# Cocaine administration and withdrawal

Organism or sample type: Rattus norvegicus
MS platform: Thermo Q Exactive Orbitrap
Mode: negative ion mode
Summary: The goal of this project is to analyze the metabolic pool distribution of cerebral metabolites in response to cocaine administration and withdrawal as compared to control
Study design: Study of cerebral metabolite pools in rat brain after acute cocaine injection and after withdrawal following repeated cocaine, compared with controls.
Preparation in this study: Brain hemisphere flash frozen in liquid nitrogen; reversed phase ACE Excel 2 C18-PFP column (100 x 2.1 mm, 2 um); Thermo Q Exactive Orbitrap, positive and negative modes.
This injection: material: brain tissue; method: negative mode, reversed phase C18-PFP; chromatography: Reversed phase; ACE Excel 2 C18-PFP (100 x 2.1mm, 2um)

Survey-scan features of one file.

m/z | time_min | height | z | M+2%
318.1 | 1.40 | 1.6e5 | 1 | 10
274.1 | 1.40 | 4.8e4 | 1 | 11
521.9 | 1.42 | 1.9e5 | - | -
438.0 | 1.43 | 4.3e4 | - | -
243.0 | 1.43 | 1.1e6 | 1 | 3
133.1 | 1.43 | 8.1e5 | 1 | -
486.9 | 1.43 | 5.9e5 | 1 | 4
111.0 | 1.43 | 5.5e5 | - | -
393.1 | 1.43 | 1.0e5 | 1 | 12
386.1 | 1.43 | 4.6e4 | 1 | -
377.1 | 1.44 | 8.0e4 | 1 | -
130.0 | 1.45 | 4.0e5 | 1 | -
179.1 | 1.45 | 5.2e4 | 1 | -
462.0 | 1.45 | 6.8e4 | 1 | 7
310.1 | 1.45 | 4.9e4 | 1 | 6
218.1 | 1.46 | 1.4e6 | 1 | 2
437.0 | 1.47 | 3.4e5 | 1 | 4
232.0 | 1.47 | 7.7e4 | 1 | 6
257.1 | 1.47 | 6.0e4 | 1 | 4
476.1 | 1.47 | 4.1e4 | 1 | -
384.1 | 1.49 | 7.2e4 | 1 | -
247.1 | 1.50 | 1.2e5 | 1 | 8
443.2 | 1.51 | 2.5e5 | 1 | 6
314.2 | 1.53 | 5.5e4 | 1 | -
216.0 | 1.53 | 5.1e4 | 1 | -
405.1 | 1.55 | 2.5e5 | 1 | 4
811.0 | 1.55 | 5.0e4 | 1 | 11
673.1 | 1.56 | 1.9e5 | 1 | 8
267.1 | 1.57 | 3.6e6 | 1 | 2
535.0 | 1.57 | 6.6e5 | 1 | 4
802.8 | 1.57 | 4.4e5 | 1 | 8
275.1 | 1.57 | 1.2e5 | 1 | 5
135.0 | 1.57 | 5.5e4 | 1 | -
802.1 | 1.57 | 5.3e4 | - | -
697.1 | 1.58 | 7.8e4 | 1 | 6
429.2 | 1.59 | 1.0e5 | 1 | -
283.1 | 1.60 | 1.7e5 | 1 | 2
380.2 | 1.60 | 1.6e5 | 1 | 4
412.1 | 1.61 | 8.8e4 | 1 | 7
282.1 | 1.62 | 9.8e5 | - | -
565.1 | 1.62 | 1.1e5 | 1 | -
848.0 | 1.62 | 9.7e4 | 1 | 13
203.0 | 1.62 | 6.7e4 | 1 | 11
344.0 | 1.67 | 4.3e4 | 1 | 5
274.2 | 1.67 | 9.1e4 | 1 | -
210.0 | 1.68 | 1.2e5 | 1 | -
933.4 | 1.68 | 7.0e4 | 1 | 15
192.1 | 1.68 | 4.1e4 | 1 | -
176.0 | 1.70 | 5.5e4 | 1 | 4
369.1 | 1.72 | 1.5e5 | 1 | 3
854.2 | 1.73 | 4.4e4 | 1 | 19
416.2 | 1.77 | 9.0e4 | 1 | 12
279.1 | 1.77 | 5.6e4 | 1 | -
267.1 | 1.78 | 1.9e5 | 1 | 7
535.1 | 1.78 | 4.8e4 | 1 | 16
426.1 | 1.78 | 4.7e4 | 1 | 13
369.1 | 1.81 | 1.6e5 | 1 | 4
584.4 | 1.81 | 6.7e4 | - | -
585.0 | 1.81 | 5.1e5 | 1 | 8
292.1 | 1.81 | 4.8e5 | 1 | 2
207.0 | 1.81 | 7.3e4 | - | -
202.1 | 1.81 | 4.1e4 | 1 | -
395.2 | 1.82 | 5.1e4 | 1 | 13
233.0 | 1.85 | 5.0e5 | 1 | 5
243.1 | 1.85 | 4.2e4 | - | -
296.1 | 1.86 | 1.1e5 | 1 | -
364.2 | 1.86 | 1.0e5 | 1 | 6
411.1 | 1.88 | 7.0e4 | 1 | -
453.3 | 1.90 | 4.6e4 | 1 | -
172.1 | 1.93 | 9.9e5 | 1 | 1
345.0 | 1.93 | 4.6e4 | 1 | 8
549.2 | 1.94 | 7.0e4 | 1 | -
171.1 | 1.94 | 6.3e4 | - | -
369.1 | 1.95 | 5.0e4 | 1 | 9
368.2 | 1.95 | 9.7e4 | - | -
164.0 | 1.96 | 7.0e5 | 1 | 1
274.0 | 1.96 | 5.3e5 | 1 | 6
434.0 | 1.97 | 5.2e4 | 1 | -
217.0 | 1.98 | 1.1e5 | - | -
266.0 | 1.99 | 9.5e4 | 1 | 7
134.0 | 1.99 | 6.1e4 | - | -
680.3 | 2.01 | 4.4e4 | 1 | 10
345.1 | 2.02 | 9.4e4 | 1 | 11
331.1 | 2.05 | 4.2e4 | 1 | 7
258.0 | 2.07 | 1.8e5 | 1 | 5
777.1 | 2.07 | 6.4e4 | 1 | 17
235.1 | 2.07 | 6.1e4 | 1 | 6
337.1 | 2.07 | 4.6e4 | 1 | 8
754.1 | 2.07 | 4.0e4 | 1 | -
518.2 | 2.08 | 3.9e5 | 1 | 6
680.2 | 2.09 | 4.4e4 | 1 | -
188.0 | 2.12 | 2.7e5 | 1 | 2
326.1 | 2.12 | 2.1e5 | 1 | -
515.0 | 2.12 | 9.5e4 | 1 | 7
653.0 | 2.12 | 6.5e4 | 1 | 8
144.0 | 2.12 | 4.8e4 | 1 | -
683.0 | 2.15 | 7.0e4 | 1 | 9
518.2 | 2.15 | 6.6e4 | 1 | -
644.9 | 2.15 | 4.8e4 | 1 | -
874.9 | 2.16 | 6.8e4 | 1 | -
